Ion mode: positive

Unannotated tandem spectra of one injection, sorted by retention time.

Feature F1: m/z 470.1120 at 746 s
81.0772	4
116.0562	19
121.1061	6
128.1415	7
132.0502	4
157.1050	5
172.1185	15
324.9949	4
378.3178	5
470.1105	100

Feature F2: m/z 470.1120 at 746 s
77.0462	5
109.1034	6
116.0564	12
172.1192	8
198.1943	8
266.0168	5
270.2949	8
429.2894	9
453.3608	5
470.1128	100

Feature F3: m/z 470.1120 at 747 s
67.0584	6
81.0715	7
88.0810	6
91.0548	5
116.0567	19
172.1217	29
178.0603	5
288.2033	6
404.1321	4
470.1120	100

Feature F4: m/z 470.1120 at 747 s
88.0784	10
93.0760	13
95.0907	10
107.0795	6
116.0562	10
172.1226	24
199.1540	9
234.9551	7
428.1042	9
470.1097	100

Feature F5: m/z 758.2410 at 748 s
147.0708	38
149.0507	23
207.0392	17
221.0910	33
267.0073	13
281.0593	100
282.0605	22
326.9754	27
341.0271	52
342.0271	13

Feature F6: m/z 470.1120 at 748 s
95.0937	5
116.0563	18
172.1208	22
181.0093	10
200.1082	5
210.1032	8
305.9932	6
316.0031	8
385.0374	6
470.1135	100

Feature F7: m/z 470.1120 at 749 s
88.0833	5
116.0619	12
124.1284	4
172.1176	18
187.1507	4
199.1590	7
235.0756	7
293.9984	4
326.9705	5
470.1187	100

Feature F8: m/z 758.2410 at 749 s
147.0707	37
149.0505	22
207.0389	17
221.0912	31
267.0079	13
281.0590	100
282.0599	22
326.9751	28
341.0273	49
342.0279	12

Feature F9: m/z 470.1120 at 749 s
79.0589	3
116.0572	19
117.0651	4
134.0639	5
140.0881	4
172.1219	18
218.0261	8
236.0661	3
453.3940	8
470.1103	100

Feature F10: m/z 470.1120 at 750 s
100.1149	6
104.9565	8
109.1056	6
116.0551	22
125.0985	10
172.1214	25
184.9351	6
273.0710	8
277.9896	10
470.1074	100

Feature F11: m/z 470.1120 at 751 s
95.0880	7
116.0592	42
172.1186	8
200.1113	10
214.0993	6
229.1725	6
268.9783	12
326.9778	7
342.0191	7
470.1098	100

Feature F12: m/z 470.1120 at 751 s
88.0746	6
94.0306	11
95.0835	9
116.0552	10
172.1196	13
180.9960	5
252.9574	13
416.8444	9
429.3651	5
470.1083	100

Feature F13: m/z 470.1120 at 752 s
88.0791	5
116.0574	24
161.1053	4
172.1185	21
266.0183	4
282.9957	5
326.9750	5
386.1013	5
422.3196	4
470.1125	100

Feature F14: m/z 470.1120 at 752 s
79.0584	7
81.0771	5
116.0580	11
142.9383	6
150.9990	6
172.1192	17
207.0979	8
270.2518	7
381.3242	6
470.1116	100

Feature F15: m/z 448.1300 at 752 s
141.9828	7
266.9787	7
292.9832	8
306.9984	7
364.1053	11
388.1074	9
390.0869	13
406.1183	100
407.1204	21
408.1170	12

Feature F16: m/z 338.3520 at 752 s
83.0894	5
88.0794	18
95.0900	4
102.0955	9
116.1121	4
256.2707	100
257.2740	18

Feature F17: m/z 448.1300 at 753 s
141.9829	9
266.9795	9
292.9839	9
306.9984	5
364.1057	14
388.1067	12
390.0884	12
406.1180	100
407.1221	19
408.1154	14

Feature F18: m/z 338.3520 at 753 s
88.0795	11
102.0950	10
256.2710	100
257.2741	18

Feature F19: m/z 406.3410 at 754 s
141.9846	100
183.9921	27
235.0064	35
248.9656	46
266.9807	40
304.0091	28
307.0034	36
320.0056	54
321.0064	53
364.1054	35

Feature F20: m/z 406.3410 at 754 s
107.0873	34
141.9835	100
165.9903	36
183.9955	76
184.9984	34
227.9744	31
266.9772	81
320.0038	76
364.1023	40
388.0969	41

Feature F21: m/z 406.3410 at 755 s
141.9842	100
165.9860	78
183.9979	39
224.9671	66
240.1351	43
266.9767	48
277.9984	42
302.0031	55
360.3353	48
364.1080	55

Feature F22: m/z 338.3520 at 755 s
88.0794	13
102.0960	9
256.2710	100
257.2747	13

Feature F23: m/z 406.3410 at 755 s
111.9910	34
141.9861	100
148.0074	32
224.9684	64
248.9701	78
306.9981	28
320.0070	42
360.3329	63
364.1092	68
388.1032	71

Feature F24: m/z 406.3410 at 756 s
110.1075	30
141.9835	70
167.9681	29
184.0005	42
234.9992	26
266.9806	100
268.9713	30
306.9980	43
364.1127	62
388.1022	34

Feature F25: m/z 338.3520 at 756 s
88.0798	12
102.0955	9
256.2712	100
257.2741	13

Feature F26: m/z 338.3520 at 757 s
79.0598	5
83.0907	5
88.0790	13
93.0738	6
95.0908	7
97.1051	5
102.0942	10
107.0902	5
256.2711	100
257.2743	16

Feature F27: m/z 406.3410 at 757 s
98.0101	26
141.9828	100
167.9918	24
224.9687	36
249.9697	26
264.9754	49
266.9816	53
320.0031	45
365.1137	27
388.1123	37

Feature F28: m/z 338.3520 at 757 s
81.0755	4
83.0899	8
88.0781	16
95.0898	12
102.0948	10
107.0882	4
109.0987	5
256.2720	100
257.2734	15

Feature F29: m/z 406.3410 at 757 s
95.0920	62
98.0093	52
141.9854	54
165.9822	35
191.0808	44
224.9591	71
224.9732	42
248.9672	33
266.9804	100
388.0988	38

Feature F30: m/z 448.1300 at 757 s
141.9827	8
266.9789	9
292.9815	9
306.9977	6
364.1049	13
388.1067	10
390.0877	11
406.1179	100
407.1202	17
408.1159	12

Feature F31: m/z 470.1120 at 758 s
81.0736	12
109.1044	7
116.0567	10
172.1198	29
173.0903	4
173.1013	6
177.0011	4
252.2637	5
264.9856	7
470.1100	100

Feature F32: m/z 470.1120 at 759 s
73.0511	6
88.0754	4
114.0428	4
116.0586	7
172.1234	24
230.2538	5
284.2317	7
336.0355	4
386.0681	5
470.1127	100

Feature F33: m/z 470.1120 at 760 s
57.0736	8
97.1054	6
116.0589	5
133.1055	6
139.0754	9
155.1010	7
172.1184	6
199.1506	5
225.1606	4
470.1111	100

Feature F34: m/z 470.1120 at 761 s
88.0814	13
116.0565	14
131.0881	12
136.0888	8
172.1204	22
231.2563	9
326.9775	8
327.9754	11
428.2018	16
470.1106	100

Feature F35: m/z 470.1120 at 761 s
69.0760	4
81.0740	10
95.0912	7
105.0727	7
116.0600	8
175.1532	5
205.1259	7
326.9765	5
380.3151	6
470.1124	100

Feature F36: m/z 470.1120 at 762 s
59.9918	19
95.0869	9
116.0563	21
133.1055	14
144.0751	9
172.1175	50
173.1388	7
174.1189	8
308.1697	9
470.1094	100

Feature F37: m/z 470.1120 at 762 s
88.0814	14
93.0682	11
109.0700	10
116.0589	14
131.0890	6
161.1344	8
172.1223	31
211.2072	8
234.0527	13
470.1078	100

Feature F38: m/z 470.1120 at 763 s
73.0517	9
91.0656	11
93.0677	7
95.0911	14
105.0708	9
147.1232	10
172.1210	25
172.1399	11
453.3434	12
470.1140	100

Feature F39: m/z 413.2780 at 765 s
88.0205	17
116.0575	18
122.1064	13
171.0144	22
172.1111	21
189.0336	11
301.1520	44
326.9722	100
327.9535	15
327.9835	17

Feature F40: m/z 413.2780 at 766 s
151.0267	5
171.0068	8
172.1215	10
189.0218	48
224.0032	5
301.1453	56
302.1462	10
326.9684	36
327.9735	6
413.2741	100

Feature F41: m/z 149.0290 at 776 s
77.0438	60
78.9847	76
93.0641	58
105.0772	89
106.0713	64
115.9669	58
121.0403	69
124.9670	76
133.0072	100
133.0773	73

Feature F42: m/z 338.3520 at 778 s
69.0732	84
79.0574	42
81.0736	71
83.0891	100
93.0738	99
95.0892	83
97.0674	52
97.1050	78
107.0893	55
121.1058	51

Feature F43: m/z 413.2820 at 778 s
74.0633	10
88.0231	8
116.0566	27
159.1248	6
171.0110	28
189.0219	100
301.1498	68
302.1476	12
326.9746	40
413.2796	24

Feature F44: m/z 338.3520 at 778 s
69.0739	52
79.0583	53
81.0734	63
83.0891	100
93.0737	77
95.0892	72
97.0685	49
97.1053	70
107.0903	50
121.1062	36

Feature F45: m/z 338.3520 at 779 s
69.0736	61
79.0581	44
81.0737	68
83.0889	100
93.0738	87
95.0894	82
97.0685	39
97.1053	80
107.0898	55
121.1047	39

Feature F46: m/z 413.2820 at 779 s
88.0239	11
116.0554	29
171.0100	24
189.0224	100
235.1654	9
301.1472	64
302.1520	23
326.9772	44
327.9746	13
328.9687	10

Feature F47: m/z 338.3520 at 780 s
69.0735	55
79.0580	49
81.0738	69
83.0891	100
93.0739	85
95.0894	89
97.0685	38
97.1047	88
107.0893	58
121.1051	41

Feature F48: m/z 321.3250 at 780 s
67.0555	23
79.0582	30
81.0736	55
83.0899	29
91.0578	27
95.0897	73
107.0862	33
248.9947	100
265.0254	58
281.0591	46

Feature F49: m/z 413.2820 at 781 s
73.0512	11
88.0243	8
116.0586	35
171.0085	20
189.0255	76
301.1471	100
302.1554	25
326.9724	24
327.9800	13
413.2871	12

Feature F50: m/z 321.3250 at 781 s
69.0738	40
79.0571	26
81.0729	67
83.0889	37
93.0739	52
95.0902	100
97.1048	26
248.9957	79
265.0260	73
281.0602	46

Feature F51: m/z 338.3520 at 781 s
69.0735	62
79.0582	58
81.0737	78
83.0893	100
93.0739	93
95.0895	87
97.0691	43
97.1050	89
107.0897	70
121.1053	50

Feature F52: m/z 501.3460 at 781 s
147.0702	29
149.0491	13
265.0310	27
281.0612	54
282.0630	11
326.9773	22
425.3311	31
458.3617	11
471.3328	11
501.3448	100

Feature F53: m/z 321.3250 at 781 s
81.0742	66
93.0739	61
95.0896	80
97.1066	27
109.1057	30
207.0409	27
248.9957	100
265.0280	71
266.0286	27
281.0602	32

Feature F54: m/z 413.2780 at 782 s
60.0738	13
116.0546	32
171.0095	29
172.1178	30
189.0218	100
301.1490	90
302.1593	32
326.9706	88
334.2757	13
413.2801	19

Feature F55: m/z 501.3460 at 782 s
73.0514	9
147.0706	19
149.0487	21
265.0249	14
281.0571	44
282.0556	8
326.9733	24
425.3271	16
457.3582	11
501.3450	100

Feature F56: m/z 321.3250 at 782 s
69.0717	28
81.0722	60
83.0893	29
93.0754	32
95.0892	95
109.1046	32
205.0203	31
248.9956	86
265.0293	100
281.0574	48

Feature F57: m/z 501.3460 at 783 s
73.0490	4
147.0692	11
248.9975	7
265.0240	7
281.0580	24
326.9760	5
425.3276	5
457.3533	6
471.3299	9
501.3477	100

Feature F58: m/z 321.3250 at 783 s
81.0729	49
83.0897	35
93.0734	25
95.0904	59
97.1035	22
107.0898	21
248.9949	100
265.0273	83
267.0220	25
281.0599	47

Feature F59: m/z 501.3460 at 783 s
147.0692	10
149.0516	5
248.9972	5
265.0240	9
281.0576	15
326.9730	5
425.3291	10
457.3542	8
471.3291	6
501.3452	100

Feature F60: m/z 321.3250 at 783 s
79.0583	22
81.0728	25
83.0902	14
93.0740	14
95.0900	31
191.0028	22
207.0345	20
248.9966	100
265.0305	60
281.0565	64

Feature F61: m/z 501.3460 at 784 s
147.0703	3
265.0250	3
281.0595	7
326.9756	4
425.3302	10
457.3541	8
469.3236	3
471.3365	12
472.3355	3
501.3459	100

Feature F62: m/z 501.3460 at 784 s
147.0709	3
265.0275	3
281.0605	5
425.3286	9
426.3326	4
427.3436	3
457.3528	7
471.3341	12
472.3397	4
501.3467	100

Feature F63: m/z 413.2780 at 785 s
88.0255	20
116.0561	33
148.0875	10
163.1072	7
189.0175	12
301.1472	28
326.9762	100
327.9785	8
328.9553	10
413.2818	23

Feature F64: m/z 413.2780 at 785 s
73.0540	20
91.0609	13
116.0558	80
120.0711	21
172.1190	21
189.0218	84
190.0307	12
301.1469	15
326.9741	100
327.9716	26

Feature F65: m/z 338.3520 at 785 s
69.0736	65
79.0579	45
81.0743	58
83.0892	100
93.0737	88
95.0896	72
97.0686	43
97.1050	74
107.0892	57
109.1048	49

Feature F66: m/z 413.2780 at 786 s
73.0537	25
81.0663	20
91.0600	50
102.0620	18
116.0557	57
120.0706	24
172.1237	27
189.0238	29
301.1524	23
326.9766	100

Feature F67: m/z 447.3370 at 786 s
91.0582	48
93.0737	66
105.0739	100
107.0892	42
119.0903	54
131.0901	54
133.1058	56
143.0899	43
145.1063	93
185.1389	38

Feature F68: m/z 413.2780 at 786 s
73.0509	21
88.0249	41
91.0582	100
116.0561	85
134.0106	17
171.0117	21
189.0180	59
301.1481	14
326.9739	82
327.9828	17

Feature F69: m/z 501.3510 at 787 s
147.0718	3
149.0512	3
265.0280	3
281.0577	6
425.3285	10
426.3344	3
457.3572	8
471.3346	12
472.3388	4
501.3474	100

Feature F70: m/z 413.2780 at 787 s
73.0490	25
74.0654	21
91.0583	100
102.0593	11
116.0574	36
120.0678	19
133.0164	12
301.1494	16
326.9724	87
327.9784	18

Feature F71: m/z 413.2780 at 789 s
73.0481	44
74.0634	15
91.0597	79
102.0597	15
116.0586	74
172.1211	15
189.0217	39
301.1472	23
326.9742	100
327.9728	28

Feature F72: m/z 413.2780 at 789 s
73.0479	16
74.0662	14
91.0589	63
116.0583	45
120.0692	27
172.1224	24
189.0237	46
301.1487	22
326.9752	100
327.9713	29

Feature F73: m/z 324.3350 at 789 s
86.1004	51
87.1031	2
140.1110	2
142.1272	2
156.1443	3
324.3353	100

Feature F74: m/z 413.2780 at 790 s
73.0526	15
88.0306	14
91.0582	43
107.0966	20
116.0594	40
120.0701	22
133.0189	15
266.9993	12
326.9778	100
327.9738	17

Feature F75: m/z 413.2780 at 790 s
73.0517	16
91.0565	28
116.0565	29
121.0675	8
187.9780	10
262.1866	10
326.9748	100
327.9712	31
328.9670	16
395.3188	9

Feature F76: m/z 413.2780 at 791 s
74.0636	17
88.0236	26
91.0561	15
116.0573	75
120.0687	15
189.0239	15
301.1447	14
326.9697	100
327.9742	36
413.2721	22

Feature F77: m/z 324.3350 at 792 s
86.1001	46
156.1437	2
250.9926	2
267.0149	2
324.3349	100

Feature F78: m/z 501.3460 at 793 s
147.0707	3
149.0504	2
248.9952	3
265.0255	4
281.0565	6
425.3280	13
426.3335	5
457.3544	11
471.3320	5
501.3464	100

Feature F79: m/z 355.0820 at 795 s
73.0509	100
116.0568	13
222.9423	11
250.9772	93
251.9701	14
252.9571	44
267.0080	84
268.0067	26
268.9859	25
313.3375	12

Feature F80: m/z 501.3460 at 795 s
147.0711	5
149.0477	3
265.0280	5
281.0597	17
326.9742	5
425.3284	10
457.3563	11
458.3596	3
471.3312	4
501.3468	100

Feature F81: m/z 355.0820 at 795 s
73.0512	82
222.9436	17
250.9759	100
251.9765	20
252.9566	42
254.9316	12
267.0083	76
268.0100	20
268.9957	19
313.3421	12

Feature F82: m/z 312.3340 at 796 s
71.0889	1
72.0481	5
88.0788	1
100.0804	3
102.0955	7
114.0957	1
116.1115	11
130.1274	4
144.1433	1
312.3345	100

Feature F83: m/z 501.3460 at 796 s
147.0700	5
149.0500	5
265.0280	8
281.0587	20
282.0570	6
326.9741	12
425.3266	5
457.3569	7
471.3409	5
501.3485	100

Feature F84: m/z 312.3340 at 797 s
71.0910	1
72.0479	6
100.0798	2
102.0956	7
116.1112	10
117.1144	1
130.1270	4
144.1424	1
312.3347	100

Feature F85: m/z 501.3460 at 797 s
147.0710	17
149.0490	6
248.9901	3
265.0288	8
281.0589	20
282.0672	4
326.9784	5
425.3228	5
471.3396	5
501.3462	100

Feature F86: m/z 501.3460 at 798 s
147.0713	7
149.0479	13
247.0975	6
265.0253	11
281.0597	24
282.0540	8
326.9713	9
425.3313	9
471.3325	9
501.3463	100

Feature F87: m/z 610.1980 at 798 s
73.0505	29
147.0705	37
149.0506	24
221.0913	59
267.0069	100
268.0078	20
268.9910	39
281.0591	71
355.0788	37
400.9950	35

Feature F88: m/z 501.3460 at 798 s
73.0520	7
147.0706	18
149.0480	7
247.0964	6
248.9934	9
265.0262	12
281.0583	30
326.9771	9
425.3391	5
501.3450	100

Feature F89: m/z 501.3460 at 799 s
147.0678	11
149.0498	6
247.0912	12
265.0283	11
281.0560	18
282.0574	5
326.9715	14
462.1756	6
471.3381	7
501.3475	100

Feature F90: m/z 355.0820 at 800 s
73.0502	51
84.0843	39
222.9425	26
250.9742	100
251.9741	13
252.9664	32
267.0047	53
268.0103	16
268.9889	26
313.3349	15

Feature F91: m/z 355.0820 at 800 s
73.0511	60
84.0847	74
222.9408	21
250.9768	94
251.9750	25
252.9536	37
252.9763	19
267.0069	100
268.0013	17
268.9970	30

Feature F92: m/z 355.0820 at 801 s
59.9923	10
73.0497	53
74.0507	9
84.0844	100
222.9442	10
250.9747	53
251.9773	16
252.9580	19
267.0083	43
269.0058	9

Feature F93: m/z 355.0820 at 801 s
73.0509	63
84.0838	100
116.0550	37
250.9777	49
252.9497	33
252.9657	18
267.0028	66
268.0031	14
268.9889	34
313.3370	12

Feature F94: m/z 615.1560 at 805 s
73.0495	1
148.0671	1
149.0671	1
223.0862	1
268.9971	1
270.0064	1
281.0587	1
283.0552	1
615.1547	100

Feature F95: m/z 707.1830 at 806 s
496.0406	1
508.0309	1
510.0505	1
512.1572	7
513.1697	1
514.1506	1
526.1671	1
536.2339	1
671.4914	1
707.1853	100

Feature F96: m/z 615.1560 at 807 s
73.0483	1
151.0494	1
227.0366	1
267.0043	1
268.9982	1
270.9959	1
282.0659	1
403.9934	1
404.9870	1
615.1550	100

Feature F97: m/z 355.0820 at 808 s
88.0791	23
102.0945	11
116.0572	5
166.9907	5
186.1914	100
187.1965	15
250.9816	5
267.0108	8

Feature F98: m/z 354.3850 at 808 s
88.0790	17
102.0962	12
186.1912	76
187.1974	5
250.9707	6
256.2669	3
354.3814	100

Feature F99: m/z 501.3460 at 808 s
111.0456	15
147.0652	16
147.0737	17
149.0474	20
265.0269	44
281.0585	32
330.9057	17
376.0851	19
426.3403	16
501.3503	100

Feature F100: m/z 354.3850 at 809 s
73.0507	3
74.0615	3
88.0804	14
102.0939	11
130.1266	4
186.1915	59
187.1974	7
242.2552	4
250.9671	2
354.3822	100

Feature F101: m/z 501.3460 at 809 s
149.0537	9
265.0190	20
266.0280	13
281.0617	41
282.0616	15
326.9724	29
365.1189	10
425.3306	23
462.1828	12
501.3449	100

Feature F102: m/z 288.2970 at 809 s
70.0676	33
88.0800	100
102.0961	33
106.0916	69
124.0844	10
178.9715	7
248.9975	10
250.9735	7
270.2826	26
288.2964	42

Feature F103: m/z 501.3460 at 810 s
147.0710	25
265.0318	27
281.0619	27
326.9692	16
425.3470	12
447.0802	12
457.3608	29
459.3412	10
470.3210	10
501.3509	100

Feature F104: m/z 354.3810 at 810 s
71.0921	4
88.0797	22
95.0890	4
102.0966	16
116.1086	4
186.1920	67
187.1953	8
250.9729	7
256.2719	5
354.3826	100

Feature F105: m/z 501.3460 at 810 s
147.0724	16
265.0319	10
266.0314	5
281.0612	7
392.0895	6
425.2974	14
446.1447	9
457.3530	14
462.1788	13
501.3478	100

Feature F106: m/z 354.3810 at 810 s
86.0638	4
88.0791	21
97.1049	4
102.0967	20
116.1168	4
186.1907	82
187.1924	11
250.9738	8
267.0069	10
354.3813	100

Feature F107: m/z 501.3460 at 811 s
147.0676	10
148.1182	8
281.0604	21
326.9731	8
327.9741	12
366.3666	9
395.2982	8
457.3531	29
458.3519	9
501.3499	100

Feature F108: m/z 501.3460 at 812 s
147.0669	11
149.0483	7
265.0221	9
281.0605	15
446.1486	7
457.3523	14
458.3641	6
462.1804	14
469.3138	10
501.3470	100

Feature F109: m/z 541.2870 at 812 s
145.1069	11
169.0126	9
195.0276	13
209.0432	12
315.1259	15
317.1386	11
465.2703	100
466.2748	24
467.2762	73
468.2890	10

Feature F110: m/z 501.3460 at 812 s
147.0688	22
219.1852	13
265.0240	10
281.0647	25
282.2827	10
326.9746	28
443.1333	8
457.3550	19
462.1694	22
501.3419	100

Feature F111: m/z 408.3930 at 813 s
212.2061	22
212.2443	25
230.2560	9
240.2385	100
241.2443	10
254.2540	18
380.3992	48
381.4027	16
408.3929	10

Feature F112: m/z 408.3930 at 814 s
212.2056	21
212.2427	20
213.2413	7
230.2544	11
240.2392	100
241.2446	16
254.2552	13
380.3981	59
381.4037	14
408.3980	10

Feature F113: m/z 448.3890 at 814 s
93.0751	71
95.0897	54
105.0718	66
107.0884	66
117.0740	49
143.0889	42
145.1068	73
147.1213	53
157.1034	45
406.1180	100

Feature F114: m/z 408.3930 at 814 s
86.0637	7
212.2073	15
212.2452	16
230.2571	6
240.2389	100
241.2424	15
254.2543	15
380.3987	51
381.3972	10
408.3947	5

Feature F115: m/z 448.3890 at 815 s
93.0737	65
95.0915	50
105.0733	100
131.0888	50
145.1075	60
147.1198	64
159.1235	59
185.1374	40
292.9852	44
406.1157	95

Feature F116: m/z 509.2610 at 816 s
131.0900	14
145.1046	16
183.1218	16
195.0269	13
275.0894	13
315.1259	41
317.1248	17
465.2683	100
466.2719	17
467.2662	33

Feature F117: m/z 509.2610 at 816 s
145.1068	19
183.1220	17
195.1228	13
209.0465	14
235.0613	16
313.1117	13
315.1216	45
465.2674	100
466.2714	20
467.2664	24

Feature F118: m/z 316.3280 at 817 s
70.0691	43
71.0733	10
72.0846	8
85.1031	14
86.0658	22
88.0773	76
106.0909	65
145.0731	9
299.3349	12
316.3265	100
